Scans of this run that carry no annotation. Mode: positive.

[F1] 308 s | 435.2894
strong (>30%): 435.2850
medium (5-30%): 119.0840 121.0367 416.2065 417.2685 135.0795 107.0831 281.1369 267.1372 122.0454 202.0591 185.1422 334.1602 352.2342 125.1024 339.1474 374.3267 407.4921

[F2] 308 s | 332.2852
strong (>30%): 149.0595
medium (5-30%): 105.0361 123.0448 314.2667 279.2262 150.0600 314.1680 99.0780 187.1171 243.2115 254.1467 263.0710 165.0895 190.1703 295.1204 295.2194 315.2757 98.1067

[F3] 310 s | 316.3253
strong (>30%): 149.0601
medium (5-30%): 300.2901 242.1139 113.0974 131.1042 244.2224 149.0341 182.1646 283.2859 95.0874 120.0939 170.1635 173.1229 198.0432 204.0880 247.1677 251.1475 105.0359

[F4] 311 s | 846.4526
strong (>30%): 415.2105 437.1914 416.2142 119.0858 432.2377
medium (5-30%): 135.0806 281.1365 433.2429 417.2176 438.1999 120.0881 107.0858 129.0576
weak (<5%): 435.2661 282.1422 503.2858 235.0622 143.0891

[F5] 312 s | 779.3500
strong (>30%): 437.1924
medium (5-30%): 438.1962 365.1310 439.1999 123.0801 303.1192 415.2108
weak (<5%): 585.1078 587.3754 371.2171 391.0480 395.1006 155.0827 173.0914 440.1983 595.9895 183.1174 432.2454

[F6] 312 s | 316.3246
strong (>30%): 316.3205 149.0591
medium (5-30%): 105.0350 150.0646 106.0880 123.1132 268.0643 281.2113 302.1748
weak (<5%): 181.0044 295.2809 129.0563 135.1117 247.1707 296.1255 279.2204 104.0716 107.0769

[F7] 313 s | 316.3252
strong (>30%): 149.0595
medium (5-30%): 105.0336 150.0643 106.0822 151.0715 127.1097 314.2702 140.1125 301.2184 121.0961 161.0934 181.1224 109.1025 123.8932 163.0750 223.0676 261.2271 277.2076

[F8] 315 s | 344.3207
strong (>30%): 163.0755 308.2945 105.0339
medium (5-30%): 141.1217 309.2943 290.2806 326.3039 164.0790 235.0835 249.1817 226.2356 236.1028 245.0931 79.1098 162.9783 277.2904 106.0383 195.1408

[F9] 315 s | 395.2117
strong (>30%): 177.0895 105.0317
medium (5-30%): 201.1162 377.1956 229.1407 273.1686 393.2759 209.1169 319.2139 373.1708 392.2851 129.0540 131.0836 139.0718 377.3295 110.0686 123.0889 145.0246

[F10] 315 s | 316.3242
strong (>30%): 316.3206 163.0739 149.0607 105.0338 281.2115
medium (5-30%): 263.1954 177.0903 282.2110 150.0617 279.2316 164.0773 211.0692 106.0496 92.0578 191.1477 125.1357 180.1440 147.1177

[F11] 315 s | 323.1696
strong (>30%): 321.1084
medium (5-30%): 321.2004 323.1671 259.1637 163.0722 133.0643 185.1205 241.0965
weak (<5%): 193.1239 95.0079 134.0690 139.0483 145.0701 152.1181 236.1304 285.2839 287.2452 103.0699

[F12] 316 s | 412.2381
strong (>30%): 119.0852 177.0896
medium (5-30%): 273.1707 178.0957 201.1123 105.0347 156.0649 103.0518 135.0779 400.2356 104.0615 107.0852 113.9618 117.0712 149.0584 230.1223 410.2061 129.1308

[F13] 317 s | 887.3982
strong (>30%): 887.3875
medium (5-30%): 883.4287
weak (<5%): 884.4218 884.3524 867.4235 155.0732 866.4012 843.3491 885.3886 306.6746 137.8412 826.2034 188.1085 171.1385 312.2538 523.1321 649.3560 683.3584

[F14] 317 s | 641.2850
strong (>30%): 641.2760
medium (5-30%): 117.0712 437.1861 168.1051 319.2104 219.0353 328.7086 365.1418 367.1445 143.0677 301.1251 484.2610 171.1168 346.1851 440.2735 499.7191 124.0770 133.1015

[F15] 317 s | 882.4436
strong (>30%): 882.4339 155.0697 865.4025
medium (5-30%): 173.0805 866.4149 156.0751 867.4174 540.9406 663.4007 547.5834 775.2661 229.1280 99.0484 185.0989 433.1985 243.1329 454.1367 858.0247

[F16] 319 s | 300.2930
strong (>30%): 282.2785
medium (5-30%): 281.2159 283.2805 264.2655 151.1144 252.2639 125.0935 165.0589 265.2784 166.9470 105.0680 170.1221 253.2647 255.0892 271.1661 284.2908 173.0810 211.2109

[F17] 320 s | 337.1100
strong (>30%): 337.1050
medium (5-30%): 335.2184
weak (<5%): 317.2226 275.2086 169.0501 313.2104 170.0002 175.0960 99.0801 105.0312 293.2414 112.9896 137.1006 193.1324 195.1715 259.0840 277.1748 298.0518

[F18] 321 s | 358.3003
strong (>30%): 163.0750
medium (5-30%): 105.0340 104.0700 164.0756
weak (<5%): 155.1051 340.2852 267.2090 343.2172 163.1054 227.1310 135.0425 209.1613 322.2160 278.1489 321.2531 127.0336 198.0097 333.2269

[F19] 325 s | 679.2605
strong (>30%): 365.1362 337.1044
medium (5-30%): 366.1377 338.1069 367.1378 590.2317
weak (<5%): 133.0893 163.0722 365.2267 672.3315 131.0836 367.1786 368.1432 113.0656 366.2267 381.1296 509.2451 549.3761

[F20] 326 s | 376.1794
strong (>30%): 149.0595 105.0323
medium (5-30%): 150.0595 163.0443 151.0630 242.0829 103.9256 104.0230 267.0820 239.0666 101.8743 246.1184 298.1477 323.2625 161.1356 174.1210 94.0432 161.0901

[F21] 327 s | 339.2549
strong (>30%): 337.1048 339.2506

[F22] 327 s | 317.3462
strong (>30%): 149.0597
medium (5-30%): 105.0333 150.0596 106.0355 245.2233 281.2457 141.1626 149.1288 263.2307 157.1174 220.2140 246.2290 97.1002 109.0976 189.1695
weak (<5%): 163.1456 141.1301 179.1465

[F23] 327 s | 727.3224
strong (>30%): 727.3154
medium (5-30%): 434.0746 133.0975 173.1298 95.0835 119.0880 188.1003 157.0910 646.3271 155.0861 263.1742 141.0745 169.1017 339.7116 577.9011 171.0413 197.1040 476.2995

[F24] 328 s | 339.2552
strong (>30%): 337.1042
weak (<5%): 337.2340 331.1899 153.0564

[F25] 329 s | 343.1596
strong (>30%): 163.0755
medium (5-30%): 105.0340 106.0487 164.0787
weak (<5%): 121.1015 157.0850 310.1771 341.2512 179.0515 255.2341 127.1142 161.0952 149.1312 163.9520 290.1237 135.1153 149.0535 239.1989

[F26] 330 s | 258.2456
strong (>30%): 258.2441 163.0734 240.2307 241.2143 242.2253 161.1330 187.1660
medium (5-30%): 240.2692 256.2591 223.0558 97.9669 125.0957 203.1756 105.0700 133.1039 182.1646 239.2081 192.9969

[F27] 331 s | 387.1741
strong (>30%): 387.1773 341.1286 305.1112
medium (5-30%): 369.2734 359.1391 370.2745 324.1182 323.1188 342.1279 159.0745 132.1024 154.9317 160.0797 281.2427 360.1430 377.1520 213.1544 307.1148

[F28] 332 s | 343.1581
strong (>30%): 163.0756 164.0791 105.0327
medium (5-30%): 291.1943 193.1227 106.0343 341.1250 95.0486 123.1110 184.1479 165.0870 229.1912 241.2422 141.9592 298.2748 323.1088 173.1333 212.0932

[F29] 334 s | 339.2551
strong (>30%): 337.1039
medium (5-30%): 337.2353
weak (<5%): 276.1130 299.2199 221.9583 125.1090 218.0065 299.1600 164.1099 167.1037 219.1736 281.1671 335.2224 165.0154 263.2355 278.1454 189.1271 203.1828

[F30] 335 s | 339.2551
strong (>30%): 337.1055
medium (5-30%): 339.2542
weak (<5%): 311.1866 212.0884 137.0672 99.0484 265.3238 270.0638 248.9842 109.0990 336.3740 163.0698 321.1960 133.0649 225.1753 293.2073 214.1048 238.8516

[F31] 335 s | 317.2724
strong (>30%): 149.0595 105.0337
medium (5-30%): 150.0634 106.0377 123.1110 279.1867 102.0531 143.1106 296.1906 155.1051 223.0707 151.1095 215.0164 219.1531 264.2399 111.1121 141.9545 169.0501

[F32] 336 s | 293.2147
strong (>30%): 293.2115
medium (5-30%): 151.1102 277.2146 291.1900 223.1341 275.1973 163.1107 161.0946 273.2000 153.0885
weak (<5%): 181.1234 205.1177 160.1301 229.1970 247.2044 107.0474 125.1002 149.1392

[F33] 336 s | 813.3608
strong (>30%): 813.3502
medium (5-30%): 181.1071 133.0986 251.1827 311.2012 366.1433 393.2064 117.0682 311.1516 119.0885 287.1848 339.2245 168.1000 173.1334 517.2548 763.2989 128.0599 526.3298

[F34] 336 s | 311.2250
strong (>30%): 293.2110 294.2147
medium (5-30%): 295.2223 275.1986 309.1295 165.1254 292.1494 95.0837 191.1121 141.1255 143.0939 163.1104 150.0627 163.0713 163.1460 267.1212 277.2192 279.2742

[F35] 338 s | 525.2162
strong (>30%): 143.1059 155.1011 199.1627 355.2413 523.3226 183.1321 191.1424 222.1333 351.1382 489.3460 184.1210 229.1582 523.2798 323.2555 509.2870 149.0220 153.1254 177.1675

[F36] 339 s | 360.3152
strong (>30%): 163.0755 105.0339
medium (5-30%): 360.3100 164.0786 104.0676 305.1966 105.0749 278.2119 349.1884 243.1441 214.1019 172.0806 187.1102 235.2148 343.2759 250.1087 265.2558 179.1767

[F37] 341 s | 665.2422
strong (>30%): 351.1225 337.1029 352.1228
medium (5-30%): 338.1083 365.1240 403.2249 452.2110 620.0627 367.1980 450.2047 210.1546 602.3562 99.0445 131.0837 197.0762 228.1870 317.0614 507.4388

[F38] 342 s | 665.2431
strong (>30%): 351.1211 337.1050
medium (5-30%): 338.1083 352.1209 319.1965 361.2215 348.2009 382.2668 124.0837 229.1432 339.1015 493.2686 159.0852 242.1295 105.0314 175.1013 265.1620 285.1432

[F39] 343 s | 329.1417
strong (>30%): 149.0598 163.0743
medium (5-30%): 119.0495 105.0307 164.0770 286.2892 150.0644 120.0531 91.0531 263.2259 249.2186
weak (<5%): 293.2158 92.0600 268.1686 148.8279 149.0245 301.1631 95.0719

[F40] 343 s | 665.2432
strong (>30%): 351.1194 337.1060
medium (5-30%): 352.1231 338.1075 352.2307 333.1644 375.1160 124.0815 193.1075 195.1382 340.1064 543.8212 663.4573 221.1327 253.0639 261.0946 311.1907 323.0589

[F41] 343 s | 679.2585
strong (>30%): 351.1193 365.1327 337.1034
medium (5-30%): 352.1233 366.1390 107.0852 339.1086 519.2057 184.1129 677.3698 367.0951 193.0964 368.0962 133.0810 298.1788 318.1812 133.0511 201.1219

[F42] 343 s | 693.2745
strong (>30%): 365.1355 351.1194 366.1371
medium (5-30%): 353.1255 657.4020 352.1214 389.1945 620.8304 453.2305 528.1606 209.1613 325.1768 369.1400 605.3661 130.9767 159.0901 335.1918 340.1921

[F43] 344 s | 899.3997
strong (>30%): 181.1020 221.1326 720.3219 193.1048 277.1914 278.1974 539.2744 392.1263 480.0695 512.6837 896.4225 275.1191 780.3403 806.8909 141.0729 195.1158 207.1227 617.7178

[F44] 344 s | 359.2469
strong (>30%): 163.0750 105.0340
medium (5-30%): 217.1435 164.0753 171.0994 108.0917 325.6730 293.1085 125.1002 189.1189 258.2013 313.1926 106.0369 229.1130 296.2923 337.2022 340.2323 203.0695

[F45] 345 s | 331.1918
strong (>30%): 149.0595 331.1870 105.0334
medium (5-30%): 150.0613 313.2678 149.1292 118.0436 279.2277 139.0860 211.1156 118.9809 129.0541 165.0819 193.0909 295.2196 297.1531 135.0818 194.0952

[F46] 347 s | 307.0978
strong (>30%): 291.1944 163.0762
medium (5-30%): 292.1967 153.0911 165.0903 107.0864 263.2005 245.1889 164.0784 179.1059 171.1003 105.0350 273.1851 246.1933 177.1276 125.0993 205.1618 193.1232

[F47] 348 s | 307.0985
strong (>30%): 307.0941 163.0753 291.1941
medium (5-30%): 164.0786 105.0357 153.0895 179.1061 245.1929 109.1007 219.1362 263.1981 133.0992
weak (<5%): 273.1812 154.0889 292.1927 289.1468 109.0239 135.1187

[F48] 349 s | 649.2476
strong (>30%): 337.1019 365.1346
medium (5-30%): 338.1035 366.1408 647.2517 453.2683 208.1301 219.1235 398.7094 102.0671 293.1322 346.2146 273.1013 562.3618 645.3944 359.2511 508.2360 586.2097

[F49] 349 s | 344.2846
strong (>30%): 163.0759 105.0329 106.0498
medium (5-30%): 164.0787 344.2816 327.0762 109.0987 326.2728 261.0923 137.1324
weak (<5%): 311.1830 107.0502 227.1218 273.1868 289.1762 252.2515 95.0486 103.8669

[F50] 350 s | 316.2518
strong (>30%): 149.0592
medium (5-30%): 105.0331 197.1571 279.2342 116.9465 150.0661 253.1524 189.0177 273.1769 283.2299 301.2251 149.0341 202.1581 167.1423 205.1660 228.0637 298.0654 298.9345

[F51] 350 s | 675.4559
strong (>30%): 365.1348 337.1035
medium (5-30%): 163.0744 360.1830 365.2333 366.1367 331.1491 453.3108 310.8568 300.1872 471.8057 467.7029 575.8857 145.1348 233.1941 615.3823 321.1816 673.4474

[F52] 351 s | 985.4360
strong (>30%): 985.4230
medium (5-30%): 303.2084 685.3231 981.4592 141.0698 645.5918 983.4770 625.2953 164.1151 219.1262 236.1794 663.3344 104.0636 145.1026 195.1124 373.1545 686.3398 745.3369

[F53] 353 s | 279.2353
strong (>30%): 277.2156 123.1173 223.1648 187.1472 261.2271
medium (5-30%): 209.1514 95.0836 119.0853 151.1492 124.1203 121.0993 149.0239 109.1008 163.1492 195.1358 138.1332 174.1333 161.1313

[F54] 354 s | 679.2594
strong (>30%): 337.1050 365.1351
medium (5-30%): 338.1068 366.1388 317.1745 677.3391 339.1074 337.1953 163.0748
weak (<5%): 335.1888 318.1766 283.0851 339.1817 376.9899 313.2173 167.0832 181.0580 207.0301

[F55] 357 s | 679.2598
strong (>30%): 337.1039 365.1367
medium (5-30%): 338.1065 366.1390 620.3193
weak (<5%): 339.1129 133.0833 209.1211 177.1251 523.7327 603.0884 677.2421 334.2040 365.2649 446.6551 101.0632 129.0789 291.1694

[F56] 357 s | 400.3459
strong (>30%): 400.3430
medium (5-30%): 373.1545 319.1218 149.0681 341.2658 189.0834 302.1681 398.2452 245.0684 283.2692 115.0555 355.1507 270.2828 337.1220 173.0732 357.1664 359.2098

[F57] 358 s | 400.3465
strong (>30%): 400.3405
medium (5-30%): 355.1480 341.2701 342.2710 373.1468 390.2228 289.0782 157.0975 127.0358 307.1589
weak (<5%): 240.9551 176.1104 268.9148 343.2502 156.0649 240.2303 365.2002 235.1324

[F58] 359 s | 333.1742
strong (>30%): 149.0594 105.0337
medium (5-30%): 150.0613 293.2078 331.1849 253.2122 319.2816 151.0599 139.1071 161.0977 169.9872 197.1124 316.0035 219.1413 234.8154 237.2195 313.3369 314.1329

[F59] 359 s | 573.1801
strong (>30%): 573.1725
medium (5-30%): 261.1091
weak (<5%): 337.1010 149.0553 365.1341 342.1002 570.3527 221.1373 305.2069 558.3470 105.0339 197.1348 129.0699 131.0733 191.1423 233.0798 321.2494 437.2371

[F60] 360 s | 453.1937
strong (>30%): 453.1875
medium (5-30%): 155.0976 233.1867 355.1812 179.0063 222.9794 287.0938
weak (<5%): 209.1555 350.1736 370.1376 197.1487 226.1430 311.1971 330.1089 330.1504 389.2140 112.0889 118.9678

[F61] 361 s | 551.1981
strong (>30%): 149.0598 193.0856 105.0330
medium (5-30%): 341.1069 150.0634 527.9731 549.3495 342.1052 386.1297 195.0899 106.0352 416.7521 367.2359
weak (<5%): 78.9172 385.1282 168.1154 512.3145 536.9995

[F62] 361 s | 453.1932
strong (>30%): 453.1873
medium (5-30%): 133.0901 209.1210 337.6515 336.1952 230.1555 344.7179 235.1232 188.0976 260.1187 295.0688 387.1650 423.2845 233.1607 243.1514 311.1970 103.0579 147.0792

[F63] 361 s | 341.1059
strong (>30%): 163.0756 105.0338
medium (5-30%): 339.1094 117.0020 107.9656 240.2271 293.1902 254.1182 265.1132 149.0580 336.0712 188.0321 295.0897 335.2334 133.0681 305.2104 323.1731 231.1369

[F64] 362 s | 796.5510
strong (>30%): 796.5439
medium (5-30%): 233.1843 779.5145 339.9829 346.7069 337.0233 349.1028 369.2047 740.6056 145.0988 468.3052 554.2199 102.0671 417.1337 567.7502 221.1474 240.9704 243.1607

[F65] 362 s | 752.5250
strong (>30%): 752.5164
medium (5-30%): 735.4803 233.1909 179.0009 298.1787 133.0820 315.1981 223.1181 309.1764 416.7318 576.6112 177.1250 207.0529 295.8347 706.1775 221.1395 253.2113 265.1725

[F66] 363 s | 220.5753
strong (>30%): 209.0627 105.0335 160.9884
medium (5-30%): 161.0933 163.0757 215.0205 178.0658 218.0669 197.0122 211.0596 178.9998 149.1288 200.1249 202.0423 191.0528 204.9716 173.0026 165.0282

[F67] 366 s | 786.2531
strong (>30%): 444.0968 462.1040
medium (5-30%): 445.0959 105.0338 163.0762 463.1068 178.9968 197.0084 101.9527 786.2497 381.0942 446.1003 133.0833 615.3446 311.2323 364.8660 381.2411 758.2971

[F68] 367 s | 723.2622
strong (>30%): 381.1091 382.1127
medium (5-30%): 383.1063
weak (<5%): 384.1136 365.1390 365.2345 379.2713 105.0354 382.1851 404.2237 257.0015 379.6935 133.1108 139.0743 379.1491 189.0944 278.1688 280.3419

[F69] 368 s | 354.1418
strong (>30%): 354.1387 163.0744
medium (5-30%): 105.0332 293.1193 352.3186 324.6692 295.1274 333.6699 303.0675 286.0672 269.0486 330.0440 239.8791 309.0647 164.0743 177.0881 181.0420 215.0252

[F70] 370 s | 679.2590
strong (>30%): 365.1364 337.1037
medium (5-30%): 366.1396 338.1090
weak (<5%): 367.1447 337.2065 177.1083 319.1927 133.0816 338.2023 344.2124 134.0898 659.4070 274.2033 580.3608 145.1228 155.1001 360.2016

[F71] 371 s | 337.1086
strong (>30%): 337.1046
medium (5-30%): 257.0907 173.0549 133.1085 251.1349
weak (<5%): 141.0934 179.1127 273.1176 294.2077 194.0037 264.1591 269.1466 296.1359 309.1834 167.1012 200.0293 237.1093 275.2646

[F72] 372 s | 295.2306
strong (>30%): 277.2159
medium (5-30%): 151.1111 278.2197 249.2211 149.1333 259.2040 263.2329 147.1149 161.1314 135.1166 231.2083 232.2159 121.0995 111.0786 133.1022 207.1357 109.0995 241.1957

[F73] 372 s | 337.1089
strong (>30%): 337.1042
medium (5-30%): 335.1316 335.1718
weak (<5%): 272.0214 175.1486 209.1728 152.8966 163.1434 167.0884 193.1572 221.0795 232.0509 152.9950 205.1632 97.1029 193.9705 295.1649 333.1842

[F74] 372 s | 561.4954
strong (>30%): 123.1132 559.3310 498.4888 135.1173 435.3476 133.1054 334.1531 421.1845 449.3570 131.0860 297.2387 387.2356 136.1261 269.1757 531.6577 284.0864 480.4879 147.1215

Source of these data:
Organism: Homo sapiens
Mass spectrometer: maXis
Study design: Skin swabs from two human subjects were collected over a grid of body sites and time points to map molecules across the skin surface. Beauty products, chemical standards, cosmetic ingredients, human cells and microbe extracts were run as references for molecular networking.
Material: skin swab
Title: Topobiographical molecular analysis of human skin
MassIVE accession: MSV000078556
